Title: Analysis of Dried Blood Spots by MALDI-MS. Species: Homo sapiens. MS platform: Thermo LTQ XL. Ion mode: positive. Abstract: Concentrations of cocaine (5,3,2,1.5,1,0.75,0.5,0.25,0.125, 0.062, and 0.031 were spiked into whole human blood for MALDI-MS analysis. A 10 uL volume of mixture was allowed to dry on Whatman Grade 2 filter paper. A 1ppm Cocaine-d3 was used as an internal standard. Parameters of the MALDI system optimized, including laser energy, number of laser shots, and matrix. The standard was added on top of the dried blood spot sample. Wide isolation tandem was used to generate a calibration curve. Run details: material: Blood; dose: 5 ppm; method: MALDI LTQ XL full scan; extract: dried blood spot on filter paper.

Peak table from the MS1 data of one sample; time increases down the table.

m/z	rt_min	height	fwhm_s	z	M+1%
453.3	0.17	5.5e4	3	-	-
441.2	0.17	5.5e4	1	-	-
406.3	0.17	5.5e4	3	-	-
418.3	0.17	5.5e4	1	-	-
180.9	0.17	5.5e4	1	-	-
166.2	0.17	5.5e4	1	-	-
443.3	0.17	5.5e4	2	-	-
208.1	0.17	5.5e4	2	-	-
171.8	0.17	5.4e4	3	-	-
198.1	0.17	5.3e4	1	-	-
444.2	0.17	5.3e4	1	-	-
450.2	0.17	5.2e4	1	-	-
165.1	0.17	5.2e4	2	-	-
206.8	0.17	5.2e4	3	-	-
210.5	0.17	5.2e4	2	-	-
473.2	0.17	5.2e4	1	-	-
182.0	0.17	5.1e4	1	-	-
460.2	0.17	5.1e4	1	-	-
161.3	0.17	5.1e4	1	-	-
210.2	0.17	5.1e4	1	-	-
485.2	0.17	5.1e4	1	-	-
440.2	0.17	5.0e4	2	-	-
201.1	0.17	5.0e4	1	-	-
234.9	0.17	5.0e4	3	-	-
442.3	0.17	5.0e4	2	-	-
234.2	0.17	5.0e4	1	-	-
207.1	0.17	4.9e4	1	-	-
193.0	0.17	4.9e4	2	-	-
210.9	0.17	4.9e4	2	-	-
163.0	0.17	4.9e4	1	-	-
436.7	0.18	3.9e3	5	-	-
92.1	0.18	5.2e2	3	-	-
478.6	0.19	3.4e3	3	-	-
443.6	0.19	3.0e3	8	-	-
444.3	0.19	9.8e3	5	-	-
463.3	0.19	8.0e3	2	-	-
123.1	0.19	3.2e3	5	-	-
331.1	0.20	5.5e4	2	-	-
148.0	0.20	5.3e4	2	-	-
325.2	0.20	5.3e4	1	-	-
